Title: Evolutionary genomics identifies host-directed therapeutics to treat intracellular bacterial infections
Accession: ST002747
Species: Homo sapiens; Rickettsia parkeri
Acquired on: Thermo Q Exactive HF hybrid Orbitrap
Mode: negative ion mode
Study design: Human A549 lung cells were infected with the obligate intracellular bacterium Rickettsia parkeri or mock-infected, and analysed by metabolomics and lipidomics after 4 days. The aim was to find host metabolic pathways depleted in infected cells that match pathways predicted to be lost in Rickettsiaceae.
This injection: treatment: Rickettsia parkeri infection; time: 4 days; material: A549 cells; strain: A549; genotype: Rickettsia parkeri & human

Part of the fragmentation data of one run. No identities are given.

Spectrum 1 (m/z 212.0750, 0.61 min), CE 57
149.4812; 93
150.0095; 100
176.6354; 95

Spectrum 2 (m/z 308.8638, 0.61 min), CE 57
145.7831; 89
165.4421; 80
244.2914; 100

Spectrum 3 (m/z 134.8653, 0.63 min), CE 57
83.4359; 82
83.9919; 100
91.6973; 85

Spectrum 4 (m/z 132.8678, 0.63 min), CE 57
51.6209; 98
58.3404; 94
58.6407; 89
69.2348; 100
78.3680; 92
100.1085; 94

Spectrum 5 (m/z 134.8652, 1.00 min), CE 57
50.0735; 66
50.9708; 72
51.0369; 69
57.0751; 77
58.8999; 70
65.9448; 65
68.9112; 62
74.1005; 71
78.0881; 74
83.9997; 92
103.8770; 66
105.8548; 68
108.0987; 73
109.0918; 82
110.1088; 100
119.9906; 74
123.1475; 70
126.9315; 65

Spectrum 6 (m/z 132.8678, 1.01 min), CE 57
53.1386; 100
119.9622; 95

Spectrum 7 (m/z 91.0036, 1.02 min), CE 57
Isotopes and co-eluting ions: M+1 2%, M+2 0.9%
69.1469; 100

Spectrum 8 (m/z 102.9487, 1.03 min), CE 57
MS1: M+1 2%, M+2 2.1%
75.8053; 49
87.9251; 100
93.1577; 45

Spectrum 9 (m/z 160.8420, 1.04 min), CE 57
65.0143; 39
65.9983; 100
90.0094; 25
160.8414; 25

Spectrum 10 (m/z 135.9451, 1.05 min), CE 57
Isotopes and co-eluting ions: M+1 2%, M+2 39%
79.9574; 3
80.9651; 10
105.9607; 4
109.9181; 1
109.9420; 100
135.9452; 40

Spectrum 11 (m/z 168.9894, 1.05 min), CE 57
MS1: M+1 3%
64.0300; 1
119.9643; 1
123.0314; 1
124.8859; 3
125.0970; 7
132.8681; 1
134.8653; 3
168.9893; 100

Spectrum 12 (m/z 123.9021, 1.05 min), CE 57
71.6428; 12
72.4517; 13
73.0232; 13
73.6022; 12
76.4232; 14
123.9019; 100

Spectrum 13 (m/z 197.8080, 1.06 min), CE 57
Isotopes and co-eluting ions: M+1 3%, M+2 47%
160.8421; 36
162.8055; 2
162.8391; 100
162.8643; 1
162.8818; 1
197.8080; 84

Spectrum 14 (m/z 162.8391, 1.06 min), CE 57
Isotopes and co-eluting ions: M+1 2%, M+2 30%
92.9959; 3
118.9922; 4
119.0501; 1
142.9923; 1
162.8392; 100

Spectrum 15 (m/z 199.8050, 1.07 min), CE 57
162.7964; 1
162.8391; 88
162.8755; 2
164.8361; 79
164.8712; 1
199.8051; 100

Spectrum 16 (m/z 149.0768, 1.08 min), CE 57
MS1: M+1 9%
57.9754; 1
119.1421; 1
121.0818; 2
130.0600; 1
146.0549; 1
149.0767; 100

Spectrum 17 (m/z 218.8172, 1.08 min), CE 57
57.9755; 5
160.8421; 100
160.8792; 1
218.8172; 10

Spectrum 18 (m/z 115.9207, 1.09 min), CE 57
57.9755; 5
71.0457; 3
99.9258; 91
115.9207; 100

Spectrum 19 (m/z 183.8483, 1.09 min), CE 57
57.9755; 100
142.0063; 1
183.8483; 25

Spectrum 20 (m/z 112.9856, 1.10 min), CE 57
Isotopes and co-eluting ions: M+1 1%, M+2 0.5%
68.9957; 100
112.9852; 4

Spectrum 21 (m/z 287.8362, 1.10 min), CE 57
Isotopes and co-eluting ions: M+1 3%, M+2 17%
56.9510; 1
57.9755; 56
65.9434; 1
125.1192; 1
165.9165; 12
229.8609; 100
287.8345; 3

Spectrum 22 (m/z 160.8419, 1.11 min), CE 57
57.9757; 1
116.9284; 1
160.8421; 100

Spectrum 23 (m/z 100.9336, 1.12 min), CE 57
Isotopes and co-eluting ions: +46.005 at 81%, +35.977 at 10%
83.9964; 24
87.0566; 23
100.9336; 100

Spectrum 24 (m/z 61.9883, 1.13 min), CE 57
61.9883; 100

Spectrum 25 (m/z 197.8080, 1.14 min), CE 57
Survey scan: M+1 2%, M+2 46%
160.8421; 37
162.8073; 1
162.8391; 100
162.8791; 1
197.8080; 72

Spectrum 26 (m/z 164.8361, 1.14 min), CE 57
70.9639; 2
94.9936; 1
114.8886; 2
116.9960; 2
157.9490; 2
164.8362; 100

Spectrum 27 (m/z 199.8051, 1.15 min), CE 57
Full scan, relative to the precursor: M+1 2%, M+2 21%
162.8392; 100
162.8798; 2
164.8032; 2
164.8361; 97
164.8750; 1
199.8051; 90

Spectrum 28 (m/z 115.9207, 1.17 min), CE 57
52.2276; 3
72.4994; 3
92.1332; 3
99.9258; 92
115.9207; 100

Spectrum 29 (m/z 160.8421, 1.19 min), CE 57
116.9286; 1
160.8421; 100

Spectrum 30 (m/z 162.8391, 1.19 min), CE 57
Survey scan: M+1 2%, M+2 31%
92.9957; 2
118.9923; 2
119.0501; 2
142.9925; 1
162.8391; 100
